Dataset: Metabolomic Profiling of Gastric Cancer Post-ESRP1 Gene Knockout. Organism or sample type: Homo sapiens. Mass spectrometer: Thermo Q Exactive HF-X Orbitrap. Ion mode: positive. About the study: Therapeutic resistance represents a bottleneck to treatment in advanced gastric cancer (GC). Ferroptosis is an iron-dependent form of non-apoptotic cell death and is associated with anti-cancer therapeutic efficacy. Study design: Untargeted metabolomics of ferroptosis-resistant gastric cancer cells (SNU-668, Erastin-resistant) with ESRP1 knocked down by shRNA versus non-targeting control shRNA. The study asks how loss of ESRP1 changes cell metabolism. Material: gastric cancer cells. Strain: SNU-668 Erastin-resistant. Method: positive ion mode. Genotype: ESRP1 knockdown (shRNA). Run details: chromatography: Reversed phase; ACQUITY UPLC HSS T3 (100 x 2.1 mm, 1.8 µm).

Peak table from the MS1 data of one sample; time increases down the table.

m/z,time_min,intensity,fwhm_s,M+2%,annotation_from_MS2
82.0656,5.08,2.0e7,3,-,
83.5363,5.08,1.5e7,16,-,
100.0246,5.08,1.4e7,22,-,
95.0444,5.09,1.7e7,4,-,
121.1224,5.10,2.8e7,8,-,
102.1280,5.12,2.9e7,12,-,
121.1224,5.13,2.6e7,5,-,
84.0812,5.13,2.7e8,3,-,
82.5375,5.20,9.8e7,2,-,
94.0455,5.20,1.2e8,5,-,
73.5323,5.20,3.1e7,4,-,
151.0351,5.21,1.1e8,5,-,
128.0193,5.21,3.3e7,4,-,
82.0656,5.23,1.9e7,6,-,
84.0812,5.25,2.9e8,3,-,
94.0454,5.25,1.3e8,5,-,
151.0351,5.25,1.2e8,2,-,
95.0442,5.25,1.9e7,11,-,
218.2111,5.28,3.2e7,3,-,
95.0442,5.28,2.0e7,5,-,
82.0656,5.29,1.9e7,5,-,
80.0499,5.30,3.2e7,51,-,
151.0351,5.31,1.2e8,6,-,
82.5375,5.31,1.1e8,6,-,
73.5323,5.31,3.2e7,5,-,
110.0089,5.31,2.7e7,5,-,
102.1280,5.31,3.2e7,11,-,
128.0193,5.32,3.2e7,8,-,
82.0142,5.32,1.5e7,7,-,
94.0454,5.36,1.4e8,3,-,
73.5323,5.36,3.8e7,6,-,
102.1280,5.36,3.2e7,7,-,
110.0089,5.36,2.8e7,5,-,
95.0442,5.36,2.2e7,9,-,
82.0142,5.37,1.5e7,4,-,
121.1224,5.38,2.8e7,3,-,
414.3051,5.38,1.7e7,15,-,C19H44NO8+
84.0812,5.38,3.0e8,4,-,
94.0454,5.38,1.4e8,3,-,
102.0916,5.41,1.4e7,6,-,
128.0193,5.42,3.3e7,4,-,
82.5376,5.43,1.0e8,3,-,
82.5375,5.46,1.0e8,7,-,
103.5608,5.47,2.4e7,6,-,
94.0454,5.48,1.5e8,3,-,
121.1224,5.48,2.7e7,8,-,
82.0142,5.52,1.6e7,12,-,
128.0192,5.52,3.4e7,7,-,
102.1280,5.54,3.6e7,14,-,
82.0656,5.54,2.0e7,10,-,
110.0089,5.56,3.0e7,11,-,
151.0351,5.57,1.4e8,5,-,
121.1224,5.58,2.9e7,6,-,
94.0454,5.60,1.6e8,2,-,
151.0351,5.61,1.5e8,3,-,
103.5608,5.61,2.8e7,8,-,
73.5323,5.62,3.8e7,11,-,
110.0089,5.62,3.0e7,5,-,
94.0454,5.63,1.7e8,2,-,
82.5376,5.63,1.1e8,6,-,
102.1280,5.63,3.9e7,4,-,
128.0193,5.63,3.5e7,7,-,
88.1125,5.65,1.4e7,2,-,
121.1224,5.66,2.8e7,4,-,
102.0916,5.66,1.5e7,8,-,
128.0193,5.66,3.3e7,2,-,
172.0635,5.66,2.0e7,86,-,
83.0379,5.66,1.5e7,100,-,
84.0812,5.67,3.1e8,8,-,
142.0712,5.67,2.9e7,26,-,
102.1280,5.68,3.9e7,4,-,
94.0454,5.69,1.8e8,6,-,
170.0660,5.69,1.3e8,97,-,
82.5375,5.69,1.2e8,6,-,
95.0442,5.69,2.6e7,13,-,
152.0359,5.69,1.9e7,76,-,
151.0351,5.70,1.6e8,7,14,
123.0404,5.70,5.0e7,70,16,
73.5323,5.70,4.2e7,8,-,
110.0089,5.70,3.3e7,6,-,
103.5608,5.70,2.9e7,20,-,
85.0846,5.70,2.1e7,7,-,
83.5363,5.70,1.9e7,40,-,
189.0969,5.70,1.8e7,115,-,
82.0142,5.70,1.6e7,19,-,
88.1125,5.70,1.5e7,3,-,
102.1280,5.72,4.6e7,7,-,
94.0454,5.74,1.3e8,4,-,
94.0454,5.80,1.7e8,2,-,
151.0351,5.80,1.5e8,4,-,
110.0089,5.81,2.7e7,7,-,
73.5323,5.82,3.7e7,6,-,
472.3468,5.82,3.3e7,11,4,C22H50NO9+
94.0454,5.83,1.8e8,2,-,
102.0916,5.83,1.6e7,8,-,
88.1125,5.84,2.2e7,5,-,
187.1261,5.84,2.1e7,3,-,
211.0924,5.84,1.4e7,38,-,
151.0351,5.84,1.6e8,3,-,
142.0712,5.84,3.2e7,17,-,
95.0442,5.84,2.8e7,15,-,
94.5458,5.84,2.2e7,56,-,
102.1280,5.85,6.5e7,3,-,
82.0658,5.86,1.6e7,2,-,
121.1224,5.87,2.9e7,11,-,
84.0812,5.88,3.6e8,3,-,
151.0351,5.88,1.4e8,3,-,
82.0656,5.89,2.1e7,3,-,
246.2423,5.92,5.2e7,3,-,C14H32NO2+
530.3885,5.92,3.0e7,5,6,C25H56NO10+
535.3440,5.92,2.3e7,4,-,
102.0916,5.92,2.1e7,4,-,
290.2682,5.92,1.7e7,3,-,
102.1280,5.94,1.0e8,5,-,
121.1223,5.95,3.2e7,2,-,
84.0812,5.95,3.8e8,3,-,
84.0812,5.99,4.3e8,3,-,
149.0232,5.99,1.7e8,3,1,
223.0961,5.99,5.5e7,3,-,
245.0780,5.99,1.7e7,2,-,
209.0805,5.99,1.7e7,3,-,
346.1491,5.99,1.4e7,3,15,
121.1224,6.00,3.2e7,7,-,
102.0917,6.01,2.2e7,4,-,
102.1280,6.02,1.4e8,4,-,
279.0926,6.02,1.5e7,3,-,
318.2996,6.02,1.5e8,3,3,
362.3255,6.02,3.2e7,3,-,
267.1221,6.02,2.6e7,3,-,C14H19O5+
205.0781,6.02,1.5e7,2,-,
274.2734,6.03,5.2e8,3,2,
387.1793,6.03,4.0e8,3,3,
409.1612,6.03,1.6e8,3,4,
404.2058,6.03,1.3e8,3,4,C22H30NO6+
425.1350,6.03,1.1e8,3,6,
105.0701,6.03,9.7e7,3,-,C8H9+
121.0648,6.03,4.8e7,3,-,C8H9O+
455.1538,6.03,1.9e7,2,13,
230.2474,6.05,2.6e7,3,-,
84.0812,6.05,4.6e8,4,-,
376.2586,6.05,5.8e7,3,3,
82.5375,6.05,2.4e7,5,-,
82.0656,6.05,2.2e7,5,-,
158.1537,6.05,1.7e7,3,-,C9H20NO+
398.2405,6.05,1.5e7,2,-,
288.2891,6.06,1.6e8,4,2,
102.1280,6.06,1.5e8,3,-,
102.0916,6.06,2.3e7,4,-,
246.1517,6.06,1.5e7,3,-,C12H24NO2S+
85.0845,6.07,3.1e7,46,-,
304.2992,6.08,6.0e7,2,-,C21H38N+
119.0856,6.09,1.5e8,3,-,
135.0803,6.09,5.4e7,2,-,C9H11O+
415.2106,6.09,6.8e8,4,4,
437.1925,6.09,2.4e8,3,4,
432.2371,6.09,1.8e8,4,4,
225.1957,6.09,6.7e7,3,-,Dicyclohexylurea; C13H24N2O [M+H]+
281.1377,6.09,3.6e7,4,-,C15H21O5+
91.0546,6.09,2.9e7,2,-,
107.0857,6.09,2.1e7,3,-,C8H11+
460.2681,6.09,1.7e7,6,-,
453.1663,6.10,1.7e8,4,7,
119.0856,6.10,1.4e8,4,-,
516.2946,6.10,3.4e7,3,7,
102.1280,6.12,1.9e8,3,-,
302.3047,6.12,8.0e7,3,-,
346.3307,6.12,2.5e7,3,-,
372.3099,6.13,3.0e7,3,-,
359.2872,6.14,6.2e7,3,3,
172.1693,6.14,4.2e7,3,-,C10H22NO+
377.2979,6.14,4.0e7,3,5,
430.3455,6.14,3.7e7,3,5,
80.0499,6.14,2.9e7,28,-,
435.3009,6.14,2.3e7,3,6,
358.2811,6.14,1.8e7,3,-,
121.1223,6.15,2.9e7,5,-,
316.3203,6.15,2.9e7,4,-,C19H42NO2+
84.0812,6.16,4.7e8,7,-,
398.3256,6.16,4.2e7,3,4,CAR 16:1; C23H43NO4 [M+H]+
332.3304,6.16,4.0e7,3,3,
297.2027,6.18,2.2e7,3,-,
284.2942,6.18,1.5e7,18,-,
165.0881,6.19,1.9e7,3,-,
102.0916,6.20,2.6e7,9,-,
114.0915,6.20,2.4e7,10,-,
374.3619,6.20,1.6e7,3,-,
330.3358,6.20,5.5e7,3,3,C20H44NO2+
82.0656,6.20,2.1e7,7,-,
403.3600,6.21,1.7e8,3,4,
400.3412,6.21,1.5e8,3,4,C23H46NO4+
356.3513,6.22,1.6e7,3,-,
426.3567,6.23,1.5e8,3,5,C25H48NO4+
84.0812,6.24,4.0e8,2,-,
383.2031,6.25,3.4e7,3,4,
149.0232,6.26,8.7e7,3,-,
301.1404,6.26,5.3e7,3,-,
279.1585,6.26,4.6e7,3,-,
200.2006,6.27,4.1e7,2,-,
296.2578,6.27,4.0e7,4,-,
102.0916,6.27,2.8e7,12,-,
278.2473,6.27,2.4e7,3,-,
318.2397,6.27,2.1e7,4,-,
428.3717,6.29,3.6e7,3,5,
358.3671,6.29,2.6e7,3,-,C22H48NO2+
403.2318,6.29,1.6e7,3,-,
102.1280,6.30,2.5e8,12,-,
425.2136,6.30,3.1e7,3,-,
84.0812,6.31,4.0e8,4,-,
494.3231,6.32,2.8e7,5,5,
102.1280,6.34,2.7e8,5,-,
88.1125,6.34,9.3e7,27,-,
252.2317,6.35,3.3e7,3,-,
303.1771,6.38,2.5e7,23,-,C11H23N6O4+
84.0812,6.40,4.1e8,8,-,
228.2319,6.40,1.5e8,2,-,C14H29NO [M+H]+
278.2473,6.40,1.3e8,4,-,C18H32NO+
261.2208,6.40,2.3e7,4,-,C18H29O+
310.3097,6.40,1.9e7,19,-,
82.0656,6.41,1.6e7,10,-,
102.1280,6.41,2.8e8,6,-,
254.2474,6.42,3.8e8,3,2,
114.0915,6.44,2.6e7,22,-,
480.3075,6.44,2.4e7,4,-,LPE 18:1; C23H46NO7P [M+H]+
105.0700,6.45,1.5e7,2,-,C8H9+
95.0858,6.45,4.2e7,3,-,C7H11+
142.1225,6.45,2.5e7,14,-,C8H16NO+
280.2629,6.46,3.5e9,4,-,C18H34NO+
263.2365,6.46,6.3e8,4,2,C18H31O+
559.5185,6.46,2.1e8,3,-,C36H67N2O2+
245.2259,6.46,1.5e8,4,2,C18H29+
198.1850,6.46,3.9e7,5,-,C12H24NO+
184.1693,6.46,3.5e7,4,-,C11H22NO+
91.0546,6.46,3.3e7,5,-,
170.1537,6.46,2.8e7,5,-,C10H20NO+
81.0703,6.46,2.7e7,5,-,
109.1013,6.46,2.7e7,5,-,C8H13+
156.1381,6.46,2.4e7,5,-,C9H18NO+
118.0652,6.46,2.2e7,4,-,
242.2472,6.46,1.9e7,3,-,
224.2005,6.46,1.8e7,5,-,C14H26NO+
128.1069,6.46,1.7e7,5,-,C7H14NO+
210.1849,6.46,1.6e7,4,-,C13H24NO+
175.1479,6.46,1.5e7,4,-,C13H19+
438.2969,6.48,8.4e7,3,4,C21H44NO6P [M+H]+
496.3386,6.48,7.0e7,3,5,LPC 16:0; C24H50NO7P [M+H]+
460.2794,6.48,1.8e7,3,-,
559.4167,6.49,7.2e7,3,7,
441.3174,6.49,5.8e7,3,-,
268.2630,6.49,3.7e7,3,-,C17H34NO+
177.0880,6.49,2.9e7,3,-,
499.3593,6.49,1.9e7,3,-,
501.3751,6.49,1.6e7,3,-,
522.3543,6.50,6.2e7,5,6,LPC 18:1; C26H52NO7P [M+H]+
758.2205,6.50,3.3e7,4,53,
309.2026,6.50,3.1e7,3,-,
464.3125,6.50,1.6e7,3,-,
535.5186,6.52,1.7e7,2,-,
256.2630,6.52,1.7e9,2,1,
561.5344,6.52,3.4e7,7,-,
537.5343,6.53,6.3e7,3,-,C34H69N2O2+
730.5369,6.54,3.4e7,7,15,PC 32:2; C40H76NO8P [M+H]+
563.5500,6.55,4.7e8,4,9,
247.2416,6.55,1.1e8,5,3,C18H31+
212.2005,6.55,2.8e7,5,-,C13H26NO+
240.2317,6.55,2.2e7,5,-,
149.1323,6.55,1.5e7,5,-,
135.1167,6.55,1.5e7,5,-,
282.2786,6.55,6.7e9,5,2,
265.2521,6.55,2.4e8,5,2,C18H33O+
304.2606,6.55,2.7e7,4,-,
226.2162,6.56,2.7e7,6,-,C14H28NO+
482.3231,6.57,1.4e7,3,-,
463.3384,6.60,1.6e7,8,-,
270.2789,6.60,1.5e7,3,-,
80.0499,6.62,1.9e7,3,-,
130.1590,6.63,2.3e7,7,-,C8H20N+
102.1280,6.65,3.2e8,10,-,
414.3052,6.65,2.9e7,48,-,C19H44NO8+
758.2207,6.65,1.6e7,6,43,
413.2655,6.66,3.0e8,2,4,
391.2835,6.66,1.0e8,3,-,
149.0232,6.66,9.6e7,3,-,
429.2393,6.66,3.6e7,2,-,
472.3470,6.66,2.2e7,48,-,C22H50NO9+
565.5657,6.67,1.6e7,2,-,
284.2942,6.68,7.4e8,3,2,
102.1280,6.68,3.4e8,2,-,
293.2833,6.68,4.7e7,3,-,
591.5813,6.68,3.4e7,4,-,
619.6125,6.68,2.2e7,3,13,
310.3099,6.69,1.3e9,3,2,
88.1125,6.69,1.2e8,28,-,
275.2726,6.69,1.5e7,3,-,
393.2968,6.69,4.9e7,3,-,
84.0813,6.70,2.3e8,3,-,
102.1280,6.75,3.6e8,4,-,
84.0812,6.76,2.3e8,4,-,
200.0470,6.76,1.8e7,12,32,Fenclonine; C9H10ClNO2 [M+H]+
102.0916,6.79,2.1e7,8,-,
338.3410,6.83,1.5e8,3,3,
102.1280,6.83,3.7e8,9,-,
84.0812,6.84,2.3e8,7,-,
312.3254,6.84,6.6e7,3,2,
116.1435,6.84,3.9e7,19,-,
116.1435,6.89,4.0e7,4,-,
139.1116,6.92,4.7e7,2,-,C9H15O+
514.4820,6.92,1.5e7,7,-,
449.3593,6.93,1.5e9,4,5,
427.3774,6.93,4.0e8,4,5,C26H51O4+
465.3332,6.93,2.9e8,4,7,
444.4040,6.93,1.7e8,4,4,C26H54NO4+
185.1170,6.93,2.7e7,4,-,C10H17O3+
121.1012,6.93,2.6e7,2,-,C9H13+
315.2524,6.93,1.9e7,4,-,C18H35O4+
875.7301,6.93,1.7e7,3,20,
203.1275,6.93,1.7e7,3,-,
245.1743,6.94,2.2e7,4,-,C13H25O4+
758.5683,6.95,2.2e7,9,16,PC 34:2; C42H80NO8P [M+H]+
703.5736,6.95,1.7e7,8,10,
780.5502,6.95,1.5e7,10,-,
535.3441,6.96,1.9e7,52,7,
435.2346,6.96,1.8e7,52,-,
102.1280,6.97,3.7e8,5,-,
732.5525,7.01,1.9e7,10,12,
84.0812,7.04,1.4e8,2,-,
84.0812,7.08,1.7e8,3,-,
477.3905,7.10,2.0e7,3,6,
102.1280,7.15,3.8e8,8,-,
116.1435,7.15,4.3e7,15,-,
102.1279,7.19,3.8e8,2,-,
84.0812,7.23,1.8e8,10,-,
478.3057,7.26,1.5e7,52,-,
102.1280,7.26,3.8e8,16,-,
88.1125,7.26,1.1e8,15,-,
116.1435,7.26,4.1e7,5,-,
303.1772,7.29,4.6e7,48,-,
84.0812,7.30,1.5e8,2,-,
130.1590,7.30,3.0e7,49,-,C8H20N+
832.2396,7.31,3.1e7,6,-,
833.2403,7.31,2.7e7,6,42,
477.3024,7.33,6.1e7,52,-,
419.2607,7.34,1.3e8,52,-,
361.2189,7.34,1.1e8,50,3,
96.9221,7.34,1.7e7,6,-,
112.8959,7.34,1.5e7,3,-,
103.1313,7.35,2.3e7,10,-,
245.1355,7.35,1.8e7,47,-,
80.9483,7.37,1.7e7,21,-,
84.0812,7.38,1.8e8,4,-,
80.9483,7.40,1.9e7,5,-,
84.0812,7.43,2.4e8,3,-,
112.8959,7.44,2.7e7,8,-,
96.9221,7.44,2.3e7,7,-,
114.0915,7.47,1.6e7,3,-,
282.2786,7.48,5.7e8,6,2,
84.0812,7.48,3.9e8,5,-,
280.2630,7.48,1.0e8,6,-,C18H34NO+
256.2630,7.48,6.4e7,6,-,
284.2943,7.48,1.9e7,6,-,
265.2520,7.48,1.8e7,6,-,C18H33O+
263.2364,7.48,1.7e7,6,-,C18H31O+
94.0454,7.50,1.4e8,1,-,
82.0656,7.50,1.6e7,2,22,
121.1224,7.51,2.7e7,8,-,
102.0916,7.51,2.1e7,17,-,
73.5323,7.51,6.6e7,2,-,
84.0812,7.52,3.5e8,5,-,
82.5375,7.52,1.9e8,2,-,
141.0063,7.52,1.3e8,2,-,
74.0326,7.54,1.6e7,3,-,
228.0825,7.54,1.9e7,6,-,
94.0454,7.55,6.6e8,4,-,
151.0351,7.55,5.0e8,3,-,
82.5375,7.55,2.9e8,2,-,
340.2243,7.55,1.6e7,5,45,
201.0637,7.56,2.5e8,6,46,
168.0252,7.56,5.6e7,6,-,
381.2508,7.56,5.1e7,5,46,
187.0561,7.56,3.0e7,6,18,
400.2817,7.56,3.0e7,5,48,
338.2087,7.56,2.2e7,5,-,
255.9567,7.56,1.9e7,4,50,
161.0140,7.56,1.6e7,5,-,
253.9596,7.56,1.6e7,4,-,
294.9861,7.56,1.5e7,4,107,
141.0063,7.57,2.1e8,5,47,
263.9885,7.57,1.4e8,5,99,
160.0373,7.57,1.4e8,5,45,
182.0328,7.57,1.3e8,6,49,
244.9576,7.57,9.5e7,5,90,
267.9827,7.57,4.4e7,5,13,
178.0477,7.57,3.6e7,5,-,
248.9519,7.57,2.6e7,5,15,
419.9653,7.57,1.8e7,5,77,
316.0141,7.57,1.6e7,4,49,
180.0449,7.57,1.6e7,5,-,
287.0135,7.57,1.5e7,5,-,
220.0946,7.58,1.1e8,6,44,
283.0193,7.58,4.9e7,5,93,
99.9801,7.58,2.1e7,6,-,
